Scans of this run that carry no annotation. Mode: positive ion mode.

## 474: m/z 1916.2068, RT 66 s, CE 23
strong (>30%): 202.089 228.964
medium (5-30%): 174.483 207.792 308.099 652.545 712.074 1420.362 1635.045 1705.884 1724.526 1886.109

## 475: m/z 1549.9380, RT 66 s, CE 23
strong (>30%): 197.412 202.089 209.302 219.493 432.023 456.057

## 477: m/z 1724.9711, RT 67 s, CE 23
strong (>30%): 193.720 195.377 202.089 203.841 209.116 227.632 228.970 399.578 927.810 1295.255 1654.024

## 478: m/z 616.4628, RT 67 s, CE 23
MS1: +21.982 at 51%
strong (>30%): 89.060 106.976 202.089 605.447

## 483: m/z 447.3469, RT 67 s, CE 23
strong (>30%): 57.911 75.955 112.993 157.879 164.149 228.970 363.390 429.144

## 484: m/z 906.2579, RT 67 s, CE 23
strong (>30%): 137.060 202.089 343.944 355.071 429.089 488.986 566.964 868.062

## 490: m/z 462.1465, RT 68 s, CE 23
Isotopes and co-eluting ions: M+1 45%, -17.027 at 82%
strong (>30%): 74.096 85.902 170.053 170.979 184.869 202.089 224.929 235.274 239.812

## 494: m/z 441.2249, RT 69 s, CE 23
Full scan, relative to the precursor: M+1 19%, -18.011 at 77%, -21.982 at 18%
strong (>30%): 441.225
weak (<5%): 88.973 164.898 263.814 421.002

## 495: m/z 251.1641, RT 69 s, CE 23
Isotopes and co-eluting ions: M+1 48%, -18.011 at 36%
strong (>30%): 135.081 202.089 251.164
medium (5-30%): 117.091 160.177 192.794 203.245 207.001

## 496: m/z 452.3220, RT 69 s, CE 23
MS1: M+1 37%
strong (>30%): 88.978 251.219 255.075 412.282 423.464

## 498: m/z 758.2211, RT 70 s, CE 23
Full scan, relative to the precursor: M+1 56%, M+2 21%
strong (>30%): 281.051 299.061 355.070 359.027 415.036 429.089 503.107
medium (5-30%): 149.045 167.056 221.084 225.042 239.095 295.104 341.019

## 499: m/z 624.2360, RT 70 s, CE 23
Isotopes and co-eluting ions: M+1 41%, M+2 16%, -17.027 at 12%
strong (>30%): 68.921 69.895 107.133 125.874 228.963 229.833 294.211 530.290

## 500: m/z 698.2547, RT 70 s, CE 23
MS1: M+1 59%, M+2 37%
strong (>30%): 101.957 122.166 221.844 291.322 295.104 369.121 428.863

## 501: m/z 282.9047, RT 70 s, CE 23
strong (>30%): 55.046 73.035 154.121 202.089 228.209 249.916

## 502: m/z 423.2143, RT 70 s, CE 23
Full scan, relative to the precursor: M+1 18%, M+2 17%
strong (>30%): 70.064 79.890 201.114 322.304 359.264 381.948

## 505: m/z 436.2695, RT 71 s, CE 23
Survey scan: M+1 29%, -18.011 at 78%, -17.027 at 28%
strong (>30%): 123.896 202.089 315.967 418.055

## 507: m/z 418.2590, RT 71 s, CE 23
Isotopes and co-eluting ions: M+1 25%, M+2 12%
strong (>30%): 72.927 88.978 101.853 105.944 329.286

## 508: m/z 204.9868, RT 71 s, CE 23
strong (>30%): 204.987
medium (5-30%): 88.978 202.089

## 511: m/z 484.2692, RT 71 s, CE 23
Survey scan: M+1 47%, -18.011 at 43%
strong (>30%): 228.964 473.238 484.275
medium (5-30%): 66.976 410.103

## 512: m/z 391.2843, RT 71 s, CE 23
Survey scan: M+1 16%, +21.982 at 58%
strong (>30%): 72.893 121.845 142.134 202.089 219.747 228.962

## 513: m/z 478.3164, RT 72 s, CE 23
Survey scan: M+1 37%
strong (>30%): 72.916 75.053 88.978 128.052 161.069 186.904 215.902 250.035 406.237 459.065

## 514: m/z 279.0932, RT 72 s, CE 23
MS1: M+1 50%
strong (>30%): 279.093
medium (5-30%): 202.089
weak (<5%): 50.958 54.942 58.058 171.937 184.088

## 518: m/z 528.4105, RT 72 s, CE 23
strong (>30%): 69.959 76.101 103.923 199.235 324.998 449.218 465.875

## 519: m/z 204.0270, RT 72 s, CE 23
strong (>30%): 204.027
medium (5-30%): 50.993 71.983 83.904 168.131 202.089

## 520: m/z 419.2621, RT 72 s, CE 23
strong (>30%): 53.203 56.117 115.676 140.281 150.247 151.430 169.549 244.400 273.934 274.115 315.740 322.405

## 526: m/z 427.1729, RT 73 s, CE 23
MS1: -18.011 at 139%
strong (>30%): 202.089 427.174
medium (5-30%): 136.046 162.918 333.009 388.279

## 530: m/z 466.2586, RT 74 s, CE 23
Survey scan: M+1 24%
strong (>30%): 88.978 202.089 228.963 254.177 317.786

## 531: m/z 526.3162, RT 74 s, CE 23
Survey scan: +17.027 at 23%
strong (>30%): 126.170 260.836 291.713 340.673 516.915

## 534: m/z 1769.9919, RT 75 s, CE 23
strong (>30%): 154.734 158.415 270.256 480.427 723.664

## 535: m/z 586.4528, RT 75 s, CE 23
strong (>30%): 87.939 115.092 202.066 236.105

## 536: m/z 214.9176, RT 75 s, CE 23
strong (>30%): 202.089 214.917
medium (5-30%): 84.082 186.922 194.090

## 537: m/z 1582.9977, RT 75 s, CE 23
strong (>30%): 202.087 228.968
medium (5-30%): 177.807 207.066 251.914 272.519 281.750 323.983 337.348 404.404 642.943 681.291 1070.645 1486.198

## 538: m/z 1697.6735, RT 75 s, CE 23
strong (>30%): 202.089 421.764 573.123 877.467 919.981 1125.257

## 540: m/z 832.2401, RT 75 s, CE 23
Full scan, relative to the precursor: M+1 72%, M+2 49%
strong (>30%): 355.070
medium (5-30%): 169.821 171.880 202.089 221.084 228.965 239.095 281.051 299.062 378.232 429.089 644.606 695.729 697.678

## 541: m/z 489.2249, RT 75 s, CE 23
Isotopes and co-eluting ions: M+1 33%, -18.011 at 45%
strong (>30%): 489.225
medium (5-30%): 111.869 383.202
weak (<5%): 54.907 358.292 472.264

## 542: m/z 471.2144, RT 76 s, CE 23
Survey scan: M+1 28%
strong (>30%): 471.214
medium (5-30%): 116.137 228.969 240.008 314.743 398.887 414.075 427.731

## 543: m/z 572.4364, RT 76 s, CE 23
strong (>30%): 127.171 176.847 202.089 211.238 228.958 228.972 340.382 385.350 430.715

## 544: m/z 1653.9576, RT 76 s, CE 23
strong (>30%): 171.842 202.089 207.024 223.459 234.471 290.523 878.415 1134.131

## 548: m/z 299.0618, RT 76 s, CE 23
strong (>30%): 77.099 129.958 225.128 264.014 299.062

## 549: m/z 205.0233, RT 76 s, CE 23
strong (>30%): 205.023
medium (5-30%): 85.087 88.978 119.118 123.142 158.208 164.096 202.066

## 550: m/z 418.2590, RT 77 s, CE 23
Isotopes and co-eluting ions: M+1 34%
strong (>30%): 202.077 203.081
medium (5-30%): 53.902 63.074 136.989 146.090 217.073 247.918 326.109 329.121 374.963

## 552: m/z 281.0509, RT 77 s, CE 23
strong (>30%): 202.078 281.052

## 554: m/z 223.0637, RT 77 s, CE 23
strong (>30%): 202.078 223.064
medium (5-30%): 63.972 63.995 74.002 75.027 92.029 164.030

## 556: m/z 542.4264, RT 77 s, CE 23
strong (>30%): 202.078
medium (5-30%): 198.102 291.341 329.002 370.223 402.004

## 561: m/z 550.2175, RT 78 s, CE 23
strong (>30%): 202.078 228.965
medium (5-30%): 72.868 73.766 74.596 104.232 115.617 130.623

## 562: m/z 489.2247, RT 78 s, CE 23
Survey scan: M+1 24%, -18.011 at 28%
strong (>30%): 202.078
medium (5-30%): 61.956 88.978 126.168 213.093 310.146 358.256 429.931 432.359 444.025

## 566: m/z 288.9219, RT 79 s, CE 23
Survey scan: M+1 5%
strong (>30%): 202.078 228.958
medium (5-30%): 90.977 92.982 126.837 154.130 202.938 220.934 228.973

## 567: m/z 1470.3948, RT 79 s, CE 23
strong (>30%): 202.078 228.968
medium (5-30%): 185.142 189.986 413.081 432.252 443.877 663.864 964.626

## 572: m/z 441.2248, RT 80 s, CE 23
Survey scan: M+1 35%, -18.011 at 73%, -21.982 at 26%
strong (>30%): 441.224
weak (<5%): 54.975 129.113 287.315 388.207 409.194

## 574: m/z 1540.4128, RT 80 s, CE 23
strong (>30%): 155.957 202.089 228.962 248.460 313.415 408.951 457.995 625.656 726.794 787.727 832.424 961.838 1113.694 1419.603

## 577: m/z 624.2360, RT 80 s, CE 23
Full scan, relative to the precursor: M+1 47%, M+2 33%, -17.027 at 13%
strong (>30%): 80.926 126.004 160.866 166.164 181.918 228.972 332.728 376.954 484.135 556.697 618.306

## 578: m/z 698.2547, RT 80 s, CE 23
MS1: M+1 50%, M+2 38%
strong (>30%): 202.089 228.966 295.104 363.323 369.121 626.798 642.731 654.944

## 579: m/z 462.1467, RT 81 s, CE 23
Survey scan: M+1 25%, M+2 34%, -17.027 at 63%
strong (>30%): 60.946 61.965 119.957 119.963 149.104 208.104 262.257 318.771 434.216

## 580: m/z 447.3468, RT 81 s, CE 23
strong (>30%): 63.015 63.096 72.056 258.946 258.964 276.965 344.958

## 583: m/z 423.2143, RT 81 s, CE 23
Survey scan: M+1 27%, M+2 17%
strong (>30%): 423.214
medium (5-30%): 57.991 68.914 79.875 96.031 112.853 119.879 169.176 247.087 264.072 408.999
weak (<5%): 290.027

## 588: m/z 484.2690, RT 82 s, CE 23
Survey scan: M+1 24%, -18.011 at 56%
strong (>30%): 82.962 107.972 484.275
medium (5-30%): 112.840 313.235

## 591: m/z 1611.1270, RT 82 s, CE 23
strong (>30%): 178.295 228.959 323.995 363.547 1101.392 1487.510
medium (5-30%): 162.007 167.265 209.641 265.844 397.561 717.688

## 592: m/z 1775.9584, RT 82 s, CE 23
strong (>30%): 202.089 246.428 250.462 323.481 426.018 436.692 577.267 586.020

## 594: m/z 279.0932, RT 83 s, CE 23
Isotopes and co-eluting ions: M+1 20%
strong (>30%): 279.093
medium (5-30%): 228.966
weak (<5%): 73.980 75.984 113.971 122.147 159.072

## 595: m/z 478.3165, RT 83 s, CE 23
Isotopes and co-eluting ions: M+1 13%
strong (>30%): 69.015 157.820 159.112 202.770 228.966

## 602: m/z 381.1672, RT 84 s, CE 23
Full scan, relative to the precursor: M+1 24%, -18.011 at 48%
strong (>30%): 381.167
medium (5-30%): 102.046 298.876 316.117
weak (<5%): 351.295

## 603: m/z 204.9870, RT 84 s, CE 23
strong (>30%): 46.901 133.838 178.039 202.089 204.987

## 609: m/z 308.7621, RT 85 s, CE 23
strong (>30%): 55.105 76.117 80.948 193.496
medium (5-30%): 50.002 80.763 118.186 175.876 207.563

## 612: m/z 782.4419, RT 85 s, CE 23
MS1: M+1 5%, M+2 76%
strong (>30%): 256.820 372.738 430.696 432.693 434.691 488.656 490.652 546.613 548.610 550.606 606.568 608.566
medium (5-30%): 314.780 374.734

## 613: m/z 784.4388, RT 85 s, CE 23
strong (>30%): 374.736 430.696 432.693 434.691 490.652 548.610 550.608 608.566
medium (5-30%): 256.820 316.776 372.738 488.657 552.605 610.560

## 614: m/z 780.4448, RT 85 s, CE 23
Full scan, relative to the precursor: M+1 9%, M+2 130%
strong (>30%): 372.738 428.699 430.696 432.693 488.655 490.652 546.613 548.611
medium (5-30%): 254.824 256.820 312.783 314.780 604.570 606.568

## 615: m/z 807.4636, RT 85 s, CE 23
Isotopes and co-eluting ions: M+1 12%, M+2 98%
strong (>30%): 254.824 370.742 372.739 430.697 432.696 455.719 457.717 488.655 490.651 517.673 546.614 548.611 573.635 606.570

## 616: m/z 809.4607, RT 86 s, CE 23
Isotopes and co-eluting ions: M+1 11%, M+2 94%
strong (>30%): 256.822 372.739 374.735 430.695 432.693 457.716 459.712 488.653 490.652 517.671 548.611 550.608 608.567
medium (5-30%): 341.799

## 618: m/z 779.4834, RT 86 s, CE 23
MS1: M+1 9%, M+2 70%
strong (>30%): 138.172 151.082 228.962 228.974 403.821 428.699 430.697 432.692 488.654 490.650 534.645 546.613 548.611 709.838

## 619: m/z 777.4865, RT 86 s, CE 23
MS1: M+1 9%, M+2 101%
strong (>30%): 114.867 149.912 228.966 254.823 268.815 323.061 391.045 428.700 430.697 486.656 546.612 604.570 706.901

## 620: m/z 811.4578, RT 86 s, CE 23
strong (>30%): 202.089 256.821 258.817 374.735 432.693 434.691 457.716 459.713 490.652 550.608 575.631 577.629 610.562 782.442

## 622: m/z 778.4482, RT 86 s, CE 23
strong (>30%): 254.824 370.740 428.699 430.696 486.659 488.655 544.616 546.613 604.573
medium (5-30%): 196.866 256.822 312.783 314.779 372.738

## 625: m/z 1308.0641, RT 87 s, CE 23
strong (>30%): 780.444 782.441 784.438
medium (5-30%): 778.444 786.433 956.317 958.311
weak (<5%): 138.907 202.066 202.089 228.961 666.521 960.309 1014.271

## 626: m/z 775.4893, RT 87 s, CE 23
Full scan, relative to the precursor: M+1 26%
strong (>30%): 83.103 120.007 141.828 184.152 202.089 228.962 247.784 428.701 619.938

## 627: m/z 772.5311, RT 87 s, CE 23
strong (>30%): 92.064 115.104 129.901 218.922 228.961 228.973 314.269

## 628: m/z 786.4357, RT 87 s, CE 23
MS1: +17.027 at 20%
strong (>30%): 432.693 434.691 436.689 490.652 550.608 552.605
medium (5-30%): 256.821 258.819 374.735 376.733 548.608 608.569 610.566 612.559

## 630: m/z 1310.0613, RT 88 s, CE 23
strong (>30%): 780.443 782.440 784.437 786.434
medium (5-30%): 778.446 788.434 958.320 960.311
weak (<5%): 202.066 666.524 956.316 962.306 1018.273 1302.362

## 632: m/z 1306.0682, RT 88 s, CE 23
strong (>30%): 778.445 780.444 782.441 784.438
medium (5-30%): 228.964 664.528 776.448 954.322 956.316 958.314 1014.273
weak (<5%): 666.527 786.433 788.427

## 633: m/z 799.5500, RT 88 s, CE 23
strong (>30%): 135.944 206.893 228.967 654.451

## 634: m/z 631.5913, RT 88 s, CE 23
strong (>30%): 73.049 80.889 233.912 234.165 256.820 357.358 430.698 482.285

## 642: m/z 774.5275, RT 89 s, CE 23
strong (>30%): 158.977 228.967 299.370 370.742 397.760 430.693 491.305 493.663

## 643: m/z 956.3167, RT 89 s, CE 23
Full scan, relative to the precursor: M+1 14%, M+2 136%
strong (>30%): 228.965 546.614 548.609 550.608 606.568 662.529 664.526 666.525 780.445
medium (5-30%): 254.824 432.693 604.569 608.566 782.443

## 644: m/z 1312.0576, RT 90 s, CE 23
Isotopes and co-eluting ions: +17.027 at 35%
strong (>30%): 782.440 784.438 786.433
medium (5-30%): 202.089 228.962 666.524 778.444 780.446 788.431 958.311 960.309 962.310 1018.269 1020.272

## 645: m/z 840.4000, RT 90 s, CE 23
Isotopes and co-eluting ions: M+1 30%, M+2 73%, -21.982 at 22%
strong (>30%): 200.859 228.966 254.825 258.820 297.911 303.732 434.691 518.279 661.094 691.385

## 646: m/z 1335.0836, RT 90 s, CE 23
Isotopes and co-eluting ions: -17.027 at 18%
strong (>30%): 780.444 782.440 784.438
medium (5-30%): 202.089 340.933 498.184 733.037 778.452 786.435 807.464 809.459 811.458 956.314 958.315

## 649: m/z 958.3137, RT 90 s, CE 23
strong (>30%): 202.089 430.696 490.652 548.610 550.607 606.570 664.528 666.525 668.518
medium (5-30%): 432.695 492.652 724.486 773.894 954.198

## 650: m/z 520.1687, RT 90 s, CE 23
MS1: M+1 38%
strong (>30%): 520.169
weak (<5%): 70.976 91.873 228.968 239.860 280.218 432.423 464.759

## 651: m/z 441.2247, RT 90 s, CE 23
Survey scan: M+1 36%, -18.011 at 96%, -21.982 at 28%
strong (>30%): 441.224
weak (<5%): 123.976 143.072 202.089

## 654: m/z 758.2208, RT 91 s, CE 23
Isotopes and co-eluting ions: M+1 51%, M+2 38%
strong (>30%): 281.051 299.062 355.069 359.028 415.037 429.088 503.107
medium (5-30%): 149.045 202.089 221.084 225.043 239.095 341.018 758.224

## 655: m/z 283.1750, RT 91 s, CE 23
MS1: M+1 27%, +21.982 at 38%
strong (>30%): 80.041 80.948 81.041 159.826 197.918 228.965

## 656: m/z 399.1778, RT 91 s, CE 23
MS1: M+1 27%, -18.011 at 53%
strong (>30%): 399.178
weak (<5%): 159.815 205.761 228.968 232.778

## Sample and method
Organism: Homo sapiens
Mass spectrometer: Thermo Orbitrap Exploris 240
Sample: strain: HFF-hTERT fibroblasts; material: cultured fibroblast cells; time: 72 hours post infection; treatment: mock infection; sample source: Primary human fibroblast cells (HFF); infection status: Uninfected
Dataset: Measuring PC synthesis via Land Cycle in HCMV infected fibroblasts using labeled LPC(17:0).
